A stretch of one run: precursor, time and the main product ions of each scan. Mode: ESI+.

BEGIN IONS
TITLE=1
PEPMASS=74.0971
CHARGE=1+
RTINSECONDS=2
56.050 13
57.034 3
58.030 2
74.097 100
END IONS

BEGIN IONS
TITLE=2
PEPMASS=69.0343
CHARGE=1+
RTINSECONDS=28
53.003 16
53.040 1
54.006 1
69.034 100
END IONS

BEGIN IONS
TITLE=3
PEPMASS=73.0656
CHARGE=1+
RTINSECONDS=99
53.003 6
53.039 5
55.019 4
55.055 100
56.050 96
56.058 19
57.034 22
58.061 3
73.066 62
END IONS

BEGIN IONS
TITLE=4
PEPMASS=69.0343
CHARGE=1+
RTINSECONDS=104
53.003 15
53.998 1
54.007 1
69.034 100
END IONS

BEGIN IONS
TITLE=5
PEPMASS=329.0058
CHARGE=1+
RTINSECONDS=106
70.066 9
72.082 6
84.082 4
98.985 100
116.071 5
116.996 6
119.050 3
137.060 5
151.076 16
167.071 3
168.067 3
174.993 12
176.989 6
214.120 3
239.140 3
251.001 4
252.998 6
312.145 13
END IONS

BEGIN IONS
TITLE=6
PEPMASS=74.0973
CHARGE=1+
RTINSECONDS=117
56.050 37
57.034 8
57.054 2
58.030 3
58.066 7
74.097 100
END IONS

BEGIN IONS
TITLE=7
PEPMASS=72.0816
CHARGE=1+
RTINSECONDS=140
53.040 2
55.055 47
56.050 4
56.059 3
57.058 20
58.062 1
72.082 100
END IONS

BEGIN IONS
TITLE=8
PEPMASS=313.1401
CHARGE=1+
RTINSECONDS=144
60.045 27
70.066 32
72.082 39
74.061 26
85.029 21
86.061 29
97.029 19
105.019 18
107.050 100
120.066 41
128.071 31
137.060 47
152.071 22
189.087 31
207.098 66
296.113 25
296.170 20
313.144 52
END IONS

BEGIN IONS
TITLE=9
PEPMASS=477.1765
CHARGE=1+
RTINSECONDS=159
70.066 4
84.081 4
86.097 9
107.050 4
164.023 38
174.008 4
182.033 14
218.070 29
228.054 14
236.081 5
246.066 4
258.066 23
276.076 96
277.078 11
294.086 14
347.117 4
459.162 4
477.176 100
END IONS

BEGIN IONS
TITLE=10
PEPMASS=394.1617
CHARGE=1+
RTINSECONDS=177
68.050 18
70.066 70
84.045 21
84.081 27
94.066 25
107.050 34
110.072 16
114.056 100
120.081 26
140.071 76
184.061 51
187.108 22
233.129 16
288.157 27
304.129 25
376.153 74
377.151 17
394.159 95
END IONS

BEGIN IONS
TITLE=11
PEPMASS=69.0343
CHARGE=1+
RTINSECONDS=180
53.003 16
69.034 100
END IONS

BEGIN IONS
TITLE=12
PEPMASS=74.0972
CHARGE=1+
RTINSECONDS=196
56.050 37
57.034 9
57.054 2
58.030 3
58.066 3
74.097 100
END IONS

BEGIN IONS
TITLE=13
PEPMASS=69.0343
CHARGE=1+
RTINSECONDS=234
53.003 18
54.006 1
59.930 1
69.034 100
END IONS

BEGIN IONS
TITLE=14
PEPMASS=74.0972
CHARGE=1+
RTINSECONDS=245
56.050 28
57.034 7
57.054 2
58.030 4
58.066 3
74.097 100
END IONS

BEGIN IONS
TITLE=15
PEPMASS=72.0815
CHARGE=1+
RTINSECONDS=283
53.040 2
55.055 43
56.050 4
56.059 4
57.058 23
58.062 1
72.082 100
END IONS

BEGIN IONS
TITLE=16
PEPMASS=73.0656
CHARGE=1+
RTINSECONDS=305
53.003 2
55.055 6
56.050 18
57.034 5
73.066 100
END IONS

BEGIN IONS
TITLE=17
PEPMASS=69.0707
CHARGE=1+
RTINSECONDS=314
53.003 100
53.998 4
54.006 6
69.071 17
END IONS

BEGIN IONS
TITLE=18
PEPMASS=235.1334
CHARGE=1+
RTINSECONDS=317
71.050 27
79.055 26
107.050 41
123.081 26
129.070 26
130.087 37
134.061 29
163.076 54
175.112 41
179.107 42
189.128 41
190.087 45
194.082 44
208.098 36
217.097 26
217.123 41
218.082 46
235.134 100
END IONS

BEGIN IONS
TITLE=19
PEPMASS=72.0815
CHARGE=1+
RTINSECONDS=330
53.003 4
53.040 5
55.055 100
57.058 11
58.042 3
72.082 60
END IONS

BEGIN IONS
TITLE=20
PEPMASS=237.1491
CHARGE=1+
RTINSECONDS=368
69.071 20
79.055 36
91.055 19
93.071 40
95.086 22
97.066 18
107.050 31
107.086 27
117.070 20
121.065 87
125.060 18
131.086 17
135.081 46
163.076 25
201.128 18
219.138 28
220.097 17
237.147 100
END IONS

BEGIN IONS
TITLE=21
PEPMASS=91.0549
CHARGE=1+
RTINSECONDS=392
65.039 11
66.043 1
91.055 100
END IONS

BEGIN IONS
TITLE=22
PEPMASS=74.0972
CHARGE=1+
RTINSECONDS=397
56.050 28
57.034 6
57.054 2
58.030 4
58.066 1
74.097 100
END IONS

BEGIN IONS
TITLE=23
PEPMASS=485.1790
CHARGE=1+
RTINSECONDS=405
107.050 77
108.053 5
204.089 11
216.089 100
217.092 10
230.104 9
240.089 17
242.104 5
246.099 12
258.099 10
286.094 46
287.097 7
315.121 4
347.112 4
361.126 4
379.137 81
380.140 13
485.179 73
END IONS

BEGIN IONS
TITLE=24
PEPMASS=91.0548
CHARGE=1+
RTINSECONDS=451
65.039 11
66.043 1
91.055 100
END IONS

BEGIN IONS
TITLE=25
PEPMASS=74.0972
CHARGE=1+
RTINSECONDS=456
56.050 19
57.034 5
57.054 1
58.030 2
58.066 1
74.097 100
END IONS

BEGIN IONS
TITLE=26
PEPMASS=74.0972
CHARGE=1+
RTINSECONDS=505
56.050 19
57.034 4
57.046 1
57.054 1
58.030 2
58.066 1
74.097 100
END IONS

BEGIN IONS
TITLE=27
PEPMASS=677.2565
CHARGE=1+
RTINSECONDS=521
72.082 11
295.061 100
296.065 21
321.077 19
325.072 81
326.076 16
335.093 26
349.072 43
350.074 10
363.087 10
391.082 78
392.086 23
409.094 10
553.135 15
571.145 23
589.157 82
590.160 28
677.257 68
END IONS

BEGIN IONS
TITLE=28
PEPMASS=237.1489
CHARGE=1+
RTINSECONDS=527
67.055 54
69.071 40
71.050 41
79.055 44
81.071 79
93.071 87
95.086 66
105.071 42
107.086 47
109.102 54
121.065 61
131.086 38
133.102 56
151.112 40
173.133 47
191.144 38
219.138 60
237.148 100
END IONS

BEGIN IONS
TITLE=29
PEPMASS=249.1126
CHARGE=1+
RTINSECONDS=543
69.034 12
71.050 7
85.029 11
91.055 19
97.029 10
105.070 8
107.050 12
117.070 10
127.039 14
129.071 13
131.086 15
133.065 10
159.081 25
161.097 8
187.076 17
189.092 10
204.077 13
249.111 100
END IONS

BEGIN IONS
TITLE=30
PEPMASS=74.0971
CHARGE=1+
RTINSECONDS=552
56.050 26
57.034 7
57.046 2
57.054 1
57.071 1
58.030 1
58.066 2
74.097 100
END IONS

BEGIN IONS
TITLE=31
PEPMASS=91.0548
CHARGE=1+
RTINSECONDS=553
65.039 11
66.043 1
91.055 100
END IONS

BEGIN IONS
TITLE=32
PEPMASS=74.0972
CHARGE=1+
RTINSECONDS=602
56.050 15
57.034 5
57.054 1
58.030 2
58.066 1
74.097 100
END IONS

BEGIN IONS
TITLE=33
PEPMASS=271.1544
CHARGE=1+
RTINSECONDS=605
67.055 61
69.071 51
81.071 99
83.050 52
93.070 47
99.081 52
103.055 77
107.050 66
109.102 100
111.045 49
124.076 70
125.097 77
131.050 55
137.060 52
165.071 44
235.133 52
253.143 44
271.153 94
END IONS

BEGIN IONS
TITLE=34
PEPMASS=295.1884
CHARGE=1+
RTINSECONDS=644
88.076 1
184.020 2
260.130 1
277.142 1
295.189 100
END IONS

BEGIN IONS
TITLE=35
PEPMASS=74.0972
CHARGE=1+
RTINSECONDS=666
56.050 16
57.034 4
57.046 1
57.054 1
58.030 2
58.066 1
74.097 100
END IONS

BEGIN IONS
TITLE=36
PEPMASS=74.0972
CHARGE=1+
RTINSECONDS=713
56.050 17
57.034 3
57.054 1
58.030 2
58.066 1
74.097 100
END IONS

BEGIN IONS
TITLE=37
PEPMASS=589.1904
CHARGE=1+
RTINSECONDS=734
70.066 5
137.061 9
231.150 7
248.740 9
347.095 11
589.186 100
END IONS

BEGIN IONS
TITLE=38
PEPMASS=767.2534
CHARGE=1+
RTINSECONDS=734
72.082 10
78.933 6
86.097 11
107.049 7
113.050 7
136.076 8
137.060 9
149.086 6
191.216 8
719.372 12
767.252 100
END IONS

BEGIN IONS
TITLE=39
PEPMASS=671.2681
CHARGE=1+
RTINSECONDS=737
107.050 7
189.053 75
190.059 12
205.048 11
271.085 2
339.123 4
429.154 9
444.176 16
445.182 7
510.140 3
671.275 100
END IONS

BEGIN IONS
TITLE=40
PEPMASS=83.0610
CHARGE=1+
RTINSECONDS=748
55.055 13
56.050 21
63.089 1
81.113 1
83.061 100
END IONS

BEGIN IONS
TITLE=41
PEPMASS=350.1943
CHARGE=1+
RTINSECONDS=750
69.034 7
81.034 6
81.071 5
85.029 13
93.070 7
97.028 4
105.070 8
124.076 6
125.079 6
127.039 6
189.055 6
279.157 11
291.103 8
319.096 7
320.042 5
332.224 6
350.194 100
END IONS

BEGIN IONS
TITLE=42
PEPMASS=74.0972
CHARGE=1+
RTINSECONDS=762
56.050 18
57.034 3
57.046 1
57.054 1
58.030 2
74.097 100
END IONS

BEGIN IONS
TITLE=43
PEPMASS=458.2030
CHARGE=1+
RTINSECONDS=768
53.003 33
68.052 46
73.029 49
84.082 99
86.097 55
106.050 49
107.050 89
107.086 42
115.076 42
127.039 43
146.081 46
363.814 50
413.237 49
441.100 63
441.306 100
END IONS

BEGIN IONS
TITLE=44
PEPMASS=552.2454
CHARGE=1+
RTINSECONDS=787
107.050 100
108.053 7
137.060 10
167.071 12
552.245 22
END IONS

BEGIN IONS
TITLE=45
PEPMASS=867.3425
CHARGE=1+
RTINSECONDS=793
137.060 1
175.038 2
189.053 63
190.058 7
205.048 10
386.136 1
395.378 2
416.143 2
439.175 2
443.173 2
444.176 9
457.185 23
458.190 6
459.168 2
625.228 2
719.351 3
820.927 2
867.344 100
END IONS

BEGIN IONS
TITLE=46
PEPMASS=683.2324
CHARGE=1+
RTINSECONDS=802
70.066 4
85.001 3
107.050 4
107.148 3
137.060 5
150.002 3
205.048 95
206.052 6
245.080 5
267.016 3
300.371 4
324.107 7
327.747 3
507.015 4
683.229 100
END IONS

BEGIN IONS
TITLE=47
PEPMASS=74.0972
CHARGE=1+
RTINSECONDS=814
56.050 15
57.034 3
57.054 1
58.030 2
74.097 100
END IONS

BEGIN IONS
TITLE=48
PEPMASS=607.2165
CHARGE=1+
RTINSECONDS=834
52.986 2
56.996 3
107.050 12
134.089 3
189.053 22
191.191 4
205.049 5
264.823 4
283.839 3
318.285 3
565.443 4
607.214 100
END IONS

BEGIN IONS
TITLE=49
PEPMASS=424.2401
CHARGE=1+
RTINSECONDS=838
93.071 1
201.037 3
202.041 2
203.053 20
204.057 9
205.057 1
424.240 100
END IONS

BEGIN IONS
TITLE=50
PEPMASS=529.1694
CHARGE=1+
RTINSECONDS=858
84.081 3
93.070 2
107.050 5
149.133 2
208.952 2
235.943 2
285.058 4
332.352 3
373.347 3
529.167 100
END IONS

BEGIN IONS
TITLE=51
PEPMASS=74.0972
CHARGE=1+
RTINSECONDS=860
56.050 15
57.034 4
57.046 1
57.054 1
58.030 2
58.066 1
74.097 100
END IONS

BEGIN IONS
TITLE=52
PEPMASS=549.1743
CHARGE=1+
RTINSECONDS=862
167.071 6
181.962 5
393.969 5
430.010 5
549.172 100
END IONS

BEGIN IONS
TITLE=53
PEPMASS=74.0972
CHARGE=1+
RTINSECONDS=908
56.050 13
57.035 3
57.046 1
57.054 1
58.030 2
74.097 100
END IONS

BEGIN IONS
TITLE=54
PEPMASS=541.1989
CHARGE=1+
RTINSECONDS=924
171.057 4
283.108 4
301.120 100
302.123 12
541.197 32
END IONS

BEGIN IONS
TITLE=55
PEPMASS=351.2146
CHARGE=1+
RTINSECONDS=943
333.204 1
351.215 100
END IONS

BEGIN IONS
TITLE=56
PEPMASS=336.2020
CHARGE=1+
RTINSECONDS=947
56.050 41
62.061 43
67.055 42
69.070 42
81.071 100
93.070 82
97.066 69
99.911 46
102.056 55
105.070 58
107.086 81
109.101 47
125.096 58
131.034 50
175.149 46
196.134 45
319.138 55
319.193 60
END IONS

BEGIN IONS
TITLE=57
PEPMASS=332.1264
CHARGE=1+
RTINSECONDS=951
181.065 7
197.060 7
213.091 7
225.055 14
226.063 6
241.087 9
257.081 10
258.088 5
259.061 6
269.082 7
271.060 6
273.113 9
285.077 30
286.081 10
289.107 6
301.108 20
317.103 14
332.126 100
END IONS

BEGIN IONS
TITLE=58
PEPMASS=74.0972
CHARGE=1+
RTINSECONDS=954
56.050 14
57.034 3
57.045 1
58.030 1
74.097 100
END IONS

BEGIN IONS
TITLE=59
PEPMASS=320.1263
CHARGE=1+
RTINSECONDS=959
69.071 2
79.055 1
81.034 2
81.071 2
105.070 2
119.086 2
119.841 1
146.928 2
302.177 3
320.127 100
END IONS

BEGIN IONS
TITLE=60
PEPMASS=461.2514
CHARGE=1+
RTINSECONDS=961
84.053 1
95.086 1
103.875 1
107.050 1
120.066 1
123.043 1
135.881 1
185.097 1
461.252 100
END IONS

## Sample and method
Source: Cyrtopodium glutiniferum
MS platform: Q Exactive Plus
Preparation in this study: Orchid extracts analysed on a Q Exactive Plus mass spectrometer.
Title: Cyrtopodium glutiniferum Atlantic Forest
